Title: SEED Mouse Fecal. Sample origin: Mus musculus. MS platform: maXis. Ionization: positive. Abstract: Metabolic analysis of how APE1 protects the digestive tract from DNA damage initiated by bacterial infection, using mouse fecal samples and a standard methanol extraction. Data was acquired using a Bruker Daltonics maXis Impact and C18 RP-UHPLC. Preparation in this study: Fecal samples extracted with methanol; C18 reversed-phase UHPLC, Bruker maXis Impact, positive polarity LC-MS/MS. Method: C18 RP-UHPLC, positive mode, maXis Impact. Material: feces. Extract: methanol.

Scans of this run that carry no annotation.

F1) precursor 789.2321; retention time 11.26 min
# mass/charge;I(rel) [%]
123.0462;1
137.0611;1
175.1380;1
181.0891;1
195.1061;1
197.0851;1
209.0851;1
283.1255;1
389.2592;1
446.3023;1
475.3241;1
504.3453;1
533.3644;1
737.5260;1
740.1951;2
740.5370;2
740.8646;1
789.2318;100

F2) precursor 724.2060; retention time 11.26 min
# mass/charge;I(rel) [%]
117.0948;42
389.2651;47
409.2818;86
438.3036;69
447.3083;57
467.3242;78
496.3472;72
505.3528;57
621.4407;53
679.4830;59
685.4598;63
721.0082;72
721.2640;100
721.5132;86
721.7640;82
722.0110;47
722.2521;60
722.5027;51

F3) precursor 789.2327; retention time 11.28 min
# mass/charge;I(rel) [%]
123.0456;1
137.0615;1
209.0856;1
255.1289;1
417.2747;1
438.3053;1
446.3010;1
447.3100;1
467.3250;1
475.3230;1
504.3425;1
505.3535;1
533.3641;1
737.5228;1
740.1993;1
740.5276;1
740.8649;1
789.2314;100

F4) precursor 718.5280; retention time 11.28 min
# mass/charge;I(rel) [%]
175.1381;40
351.2375;39
380.2590;54
389.2662;63
409.2810;100
409.7826;49
438.3028;86
438.8028;39
447.3091;63
467.3267;90
467.8289;50
496.3473;79
505.3549;42
525.3695;78
525.8691;57
554.3907;47
621.4402;36
679.4865;38

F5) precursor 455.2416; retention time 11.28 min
# mass/charge;I(rel) [%]
121.0666;17
123.0460;100
137.0609;27
177.0929;18
179.1093;18
181.0894;44
183.0700;34
193.0892;29
195.1048;21
197.0856;26
209.0857;64
223.1026;24
255.1289;23
267.1287;49
295.1574;21
325.1738;17
453.2198;18
453.2507;18

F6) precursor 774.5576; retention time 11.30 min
# mass/charge;I(rel) [%]
123.0454;2
137.0623;1
175.1384;1
181.0899;1
195.1055;1
197.0860;1
211.1006;1
255.1277;1
385.1951;1
453.3151;1
482.3317;1
725.5189;5
725.8577;5
726.1882;4
726.5282;1
726.8634;1
737.5279;1
774.5563;100

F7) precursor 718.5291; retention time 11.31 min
# mass/charge;I(rel) [%]
117.0946;34
123.0460;49
197.0854;40
351.2354;45
380.2607;55
380.7608;37
389.2651;42
409.2841;77
438.3041;100
447.3116;57
467.3257;72
467.8288;45
496.3487;78
496.8500;57
525.3715;50
554.3931;35
583.4152;36
715.0000;43

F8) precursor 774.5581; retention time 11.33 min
# mass/charge;I(rel) [%]
123.0460;2
137.0634;1
181.0917;1
197.0856;1
209.0873;1
237.1184;1
255.1302;1
409.2808;1
419.2765;1
424.2883;1
453.3074;1
482.3300;1
511.3561;1
725.5237;2
725.8568;2
726.1940;2
726.5231;1
774.5574;100

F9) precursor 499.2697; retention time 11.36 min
# mass/charge;I(rel) [%]
121.0673;28
123.0463;100
137.0622;29
165.0603;26
179.0740;24
181.0906;86
183.0681;23
193.0905;49
195.1077;41
197.0856;30
209.0852;34
235.1395;27
237.1187;63
251.1345;33
253.1487;31
255.1283;53
295.1646;37
497.2891;26

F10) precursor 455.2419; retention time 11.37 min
# mass/charge;I(rel) [%]
121.0670;22
123.0462;100
137.0612;40
179.0750;24
181.0895;46
193.0890;22
195.1065;28
197.0870;32
209.0862;73
223.1030;27
237.1192;35
251.1340;27
253.1143;24
255.1315;43
267.1294;44
323.1571;32
453.2265;25
453.2621;30

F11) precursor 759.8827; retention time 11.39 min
# mass/charge;I(rel) [%]
123.0459;2
137.0623;1
181.0921;1
197.0855;2
209.0855;2
211.1039;1
237.1195;1
255.1298;2
329.1685;1
387.2167;1
389.2717;1
402.2762;1
460.3173;1
467.3287;1
489.3385;1
518.3598;1
758.0386;1
759.8820;100

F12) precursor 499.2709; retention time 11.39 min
# mass/charge;I(rel) [%]
121.0660;29
123.0461;100
137.0625;40
177.0951;28
181.0903;78
193.0909;31
195.1065;41
197.0851;58
209.0859;33
223.1037;37
235.1355;29
237.1176;46
251.1370;24
253.1127;23
255.1305;54
267.1304;30
309.1807;26
497.2886;27

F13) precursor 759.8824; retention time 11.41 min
# mass/charge;I(rel) [%]
123.0459;1
137.0623;1
197.0856;1
211.1009;1
255.1267;1
329.1683;1
387.2129;1
409.2847;1
438.2991;1
467.3287;1
489.3375;1
496.3459;1
621.4385;1
757.5439;1
757.7842;1
758.0340;1
758.2919;1
759.8815;100

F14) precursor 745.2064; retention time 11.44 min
# mass/charge;I(rel) [%]
123.0468;2
195.1066;1
255.1293;1
313.2114;1
329.1722;1
389.2664;1
409.2807;1
409.7856;1
438.3063;1
447.3096;1
467.3254;2
467.8228;1
496.3500;1
525.3674;1
737.5364;1
743.2796;2
743.5305;2
745.2060;100

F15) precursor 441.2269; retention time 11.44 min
# mass/charge;I(rel) [%]
121.0650;34
123.0461;100
177.0959;31
179.0749;19
181.0911;34
183.0683;32
193.0902;44
195.1054;30
197.0875;27
209.0866;30
223.1032;25
235.1384;33
237.1200;45
251.1373;22
255.1309;44
295.1637;21
307.1652;20
439.2509;33

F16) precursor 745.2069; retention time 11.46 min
# mass/charge;I(rel) [%]
123.0466;1
255.1306;1
380.2618;1
389.2634;1
409.2831;1
438.3047;1
447.3113;1
467.3272;2
496.3483;1
525.3706;1
554.3939;1
621.4417;1
679.4874;1
737.5306;1
743.0295;1
743.2754;1
743.5377;1
745.2066;100

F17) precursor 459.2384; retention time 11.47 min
# mass/charge;I(rel) [%]
121.0673;22
123.0459;100
137.0619;54
139.0772;22
165.0594;21
179.0745;32
181.0897;41
183.0695;36
193.0900;24
197.0836;54
209.0862;25
211.1026;22
237.1192;23
255.1294;75
269.1463;29
329.1694;32
457.2584;26
457.3634;28

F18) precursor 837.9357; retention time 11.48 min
# mass/charge;I(rel) [%]
115.0811;1
123.0472;1
195.1081;1
197.0851;2
211.1034;1
253.1133;1
267.1296;1
295.1609;1
374.2472;1
403.2108;1
419.2004;1
459.2411;1
519.3573;1
577.3947;1
606.4214;1
679.4824;1
795.5731;1
837.9343;100

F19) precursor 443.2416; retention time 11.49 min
# mass/charge;I(rel) [%]
123.0463;100
137.0621;44
138.0698;21
177.0957;29
179.0745;29
181.0900;59
183.0690;41
195.1046;24
197.0854;44
209.0877;27
223.1032;31
235.1396;24
237.1205;34
251.1339;19
255.1305;64
283.1248;20
311.1582;27
443.2431;18

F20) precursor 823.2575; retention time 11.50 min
# mass/charge;I(rel) [%]
123.0466;1
137.0622;1
181.0904;1
195.1059;1
197.0864;1
211.1020;1
269.1475;1
399.2156;1
403.2068;1
410.2755;1
439.2984;1
467.8290;1
468.3183;1
497.3422;1
526.3596;1
555.3851;1
584.3997;1
823.2578;100

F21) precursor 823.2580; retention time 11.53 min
# mass/charge;I(rel) [%]
117.0952;1
123.0460;1
181.0906;1
183.0693;1
195.1069;1
197.0849;1
255.1288;2
329.1700;1
380.2618;1
385.1978;1
403.2083;1
409.2802;1
438.3066;1
439.2989;1
461.2476;1
497.3394;1
584.4037;1
823.2580;100

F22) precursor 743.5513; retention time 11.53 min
# mass/charge;I(rel) [%]
123.0462;59
137.0622;42
380.2599;66
409.2808;100
438.3063;70
447.3094;56
467.3252;68
467.8280;41
496.3497;65
505.3551;53
525.3669;59
554.3909;40
583.4126;38
621.4451;37
679.4844;51
737.5320;65
740.2661;62
740.5192;60

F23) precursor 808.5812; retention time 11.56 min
# mass/charge;I(rel) [%]
117.0955;1
123.0474;1
197.0848;1
237.1192;1
255.1288;1
403.2061;1
409.2859;1
438.3020;1
467.3268;1
533.3710;1
620.4286;1
695.4800;1
745.2014;1
759.5473;1
759.8831;1
760.2200;1
760.5505;1
808.5819;100

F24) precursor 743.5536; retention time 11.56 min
# mass/charge;I(rel) [%]
123.0459;50
380.2624;54
389.2661;81
409.2840;83
438.3037;100
438.8055;51
447.3093;58
467.3232;97
467.8306;53
496.3480;99
496.8478;57
525.3672;72
554.3911;53
679.4921;49
737.5383;68
740.2666;88
740.5216;78
740.7715;69

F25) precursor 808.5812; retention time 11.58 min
# mass/charge;I(rel) [%]
123.0463;1
195.1063;1
197.0859;1
209.0872;1
211.1022;1
253.1150;1
255.1335;1
329.1677;1
403.2084;1
409.2827;1
417.2807;1
446.3015;1
463.3144;1
475.3246;1
504.3434;1
533.3705;1
759.8856;1
808.5818;100

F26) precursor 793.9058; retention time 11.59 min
# mass/charge;I(rel) [%]
123.0457;2
181.0925;1
195.1077;1
197.0845;1
329.1683;1
380.2641;1
453.3070;1
496.8459;1
511.3541;1
744.8728;4
745.2054;5
745.5416;3
745.8774;1
790.5606;1
790.8132;2
791.0509;1
791.3084;1
793.9053;100

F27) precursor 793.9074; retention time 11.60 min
# mass/charge;I(rel) [%]
117.0952;1
123.0464;1
137.0619;1
255.1304;1
329.1671;1
438.3025;1
447.3085;1
467.3240;1
482.3320;1
540.3781;1
744.8669;2
745.2054;5
745.5383;3
745.8712;1
790.8129;1
791.0607;1
791.3131;1
793.9058;100

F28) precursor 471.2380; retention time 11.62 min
# mass/charge;I(rel) [%]
123.0456;100
137.0628;35
181.0906;31
183.0696;19
193.0919;27
195.1079;19
197.0867;19
209.0849;43
221.1234;23
223.1019;16
237.1203;26
251.0970;24
255.1313;41
267.1298;27
279.1289;19
279.1674;18
283.1226;19
469.2607;19

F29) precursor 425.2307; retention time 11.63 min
# mass/charge;I(rel) [%]
123.0456;100
137.0628;30
177.0933;34
179.0755;42
181.0900;65
183.0686;41
193.0920;45
195.1060;31
209.0868;36
221.1233;27
223.1035;56
235.1395;50
237.1181;74
251.1313;33
255.1305;31
277.1514;29
295.1633;44
423.2258;28

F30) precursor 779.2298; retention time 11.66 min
# mass/charge;I(rel) [%]
123.0462;3
181.0908;1
193.0892;1
197.0853;2
209.0852;1
211.1037;2
223.1033;1
237.1185;2
329.1708;1
385.2015;1
389.2676;1
415.2076;1
460.3162;1
467.3311;1
489.3373;1
496.3498;1
525.8739;1
779.2296;100

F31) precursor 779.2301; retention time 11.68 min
# mass/charge;I(rel) [%]
123.0472;2
137.0615;2
186.1317;1
195.1072;1
197.0860;2
209.0841;1
211.1018;1
237.1169;1
255.1307;1
329.1697;1
385.1990;1
403.2172;1
409.2868;1
431.2976;1
438.3024;1
467.3290;1
496.3481;1
779.2298;100

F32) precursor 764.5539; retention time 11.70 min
# mass/charge;I(rel) [%]
123.0468;2
137.0621;1
195.1074;1
197.0854;2
209.0866;2
211.1036;1
255.1291;2
329.1706;2
385.1990;1
403.2076;2
409.2823;1
438.3038;1
496.3506;1
745.2134;1
762.0333;1
762.2805;2
762.5303;3
764.5546;100

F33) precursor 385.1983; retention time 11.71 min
# mass/charge;I(rel) [%]
121.0668;28
123.0462;67
125.0255;11
137.0617;16
138.0684;12
179.0756;18
179.1118;11
181.0902;25
183.0691;44
193.0907;12
195.1069;13
197.0856;25
223.1021;22
235.1405;12
237.1175;19
253.1115;20
255.1295;100
295.1660;12

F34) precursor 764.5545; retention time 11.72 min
# mass/charge;I(rel) [%]
123.0465;2
197.0841;1
237.1182;1
255.1307;1
329.1693;1
380.2589;1
387.2125;1
403.2084;1
409.2837;1
438.3058;2
438.8051;1
467.3267;2
496.3521;1
525.3703;1
762.0286;1
762.2839;2
762.5345;1
764.5534;100

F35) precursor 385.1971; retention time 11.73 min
# mass/charge;I(rel) [%]
121.0681;38
123.0456;94
137.0623;31
138.0695;17
164.0851;21
165.0565;18
179.0747;24
181.0899;46
183.0695;78
195.1067;32
197.0842;22
209.0840;16
223.0981;20
237.1160;37
253.1143;24
255.1295;100
383.2181;22
385.2006;15

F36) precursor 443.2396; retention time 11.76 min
# mass/charge;I(rel) [%]
123.0457;100
137.0621;31
165.0562;22
177.0965;25
181.0887;69
183.0675;25
193.0889;22
195.1056;38
197.0838;55
209.0872;48
223.1009;33
235.1390;31
237.1176;67
237.1545;28
253.1115;25
255.1295;32
295.1609;28
443.2340;27

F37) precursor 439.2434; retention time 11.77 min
# mass/charge;I(rel) [%]
123.0455;100
177.0944;34
179.1102;40
181.0880;48
183.0686;23
193.0889;36
195.1065;30
197.0858;36
209.0840;72
221.1228;29
223.1037;39
235.1374;42
237.1189;43
251.1339;31
255.1275;29
307.1632;24
437.2270;36
439.2430;27

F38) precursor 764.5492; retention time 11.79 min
# mass/charge;I(rel) [%]
123.0456;1
181.0881;1
186.1283;1
255.1277;1
389.2636;1
409.2811;1
438.3035;1
438.8043;1
447.3066;1
467.3241;2
467.8241;1
496.3457;2
505.3523;1
525.3695;1
554.3884;1
679.4802;1
737.5267;1
764.5487;100

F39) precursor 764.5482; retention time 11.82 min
# mass/charge;I(rel) [%]
123.0450;1
380.2568;1
389.2634;1
409.2809;1
438.2979;1
447.3065;1
467.3244;1
467.8257;1
496.3425;1
505.3535;1
525.3633;2
525.8672;1
554.3893;1
583.4102;1
621.4338;1
679.4808;1
737.5220;1
764.5479;100

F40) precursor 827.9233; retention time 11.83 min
# mass/charge;I(rel) [%]
117.0950;1
123.0458;2
137.0597;1
181.0899;2
197.0824;2
209.0849;1
223.1004;1
237.1186;1
255.1282;1
283.1222;1
351.1948;1
387.2097;1
446.2983;1
764.2149;1
778.8848;2
779.2230;3
779.5574;2
827.9222;100

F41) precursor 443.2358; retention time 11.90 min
# mass/charge;I(rel) [%]
123.0452;100
137.0615;24
177.0932;22
179.0730;24
181.0883;55
183.0674;40
195.1048;34
197.0823;48
209.0848;50
223.0966;46
235.1372;34
237.1145;56
237.1530;32
255.1262;73
295.1569;23
311.1548;27
441.2556;24
443.2365;39

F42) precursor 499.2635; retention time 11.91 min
# mass/charge;I(rel) [%]
123.0453;100
137.0602;29
179.0727;36
181.0873;53
193.0903;22
195.1048;33
197.0835;28
209.0837;31
221.1196;24
223.0996;21
237.1138;30
239.0952;20
251.1333;21
253.1103;26
255.1273;37
295.1617;25
309.1729;26
499.2688;25

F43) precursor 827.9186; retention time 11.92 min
# mass/charge;I(rel) [%]
123.0433;2
137.0611;2
181.0888;1
193.0865;1
195.1014;1
197.0838;2
209.0842;2
211.0990;1
223.1026;1
237.1160;1
255.1271;1
323.1557;1
329.1711;1
369.1984;1
419.2027;1
504.3349;1
533.3548;1
827.9197;100

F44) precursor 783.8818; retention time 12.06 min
# mass/charge;I(rel) [%]
123.0419;2
137.0584;1
197.0816;1
211.0974;1
237.1142;1
255.1234;1
295.1569;1
409.2695;2
438.2899;1
447.2931;1
467.3165;2
496.3379;1
496.8372;1
525.3552;2
583.3991;1
621.4367;1
737.5126;1
783.8829;100

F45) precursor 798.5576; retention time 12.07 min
# mass/charge;I(rel) [%]
123.0427;3
137.0600;2
138.0626;1
181.0851;1
193.0851;1
195.1023;1
197.0811;2
209.0822;1
237.1129;1
251.1279;1
253.1065;2
255.1231;1
267.1238;1
329.1606;1
385.1874;1
794.7913;1
795.4077;1
798.5580;100

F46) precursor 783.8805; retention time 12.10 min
# mass/charge;I(rel) [%]
117.0921;1
123.0428;1
181.0853;1
195.1020;1
197.0809;2
211.0958;1
237.1129;1
380.2518;1
409.2737;1
438.2947;1
447.3012;1
467.3122;1
496.3343;1
525.3548;1
554.3796;1
737.5070;1
781.4192;1
783.8813;100

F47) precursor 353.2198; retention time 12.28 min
# mass/charge;I(rel) [%]
121.0989;6
123.0798;8
124.0865;25
148.0867;33
172.0862;5
223.0916;5
230.1400;100
231.1398;8
254.1391;10
295.1685;6
351.1379;5
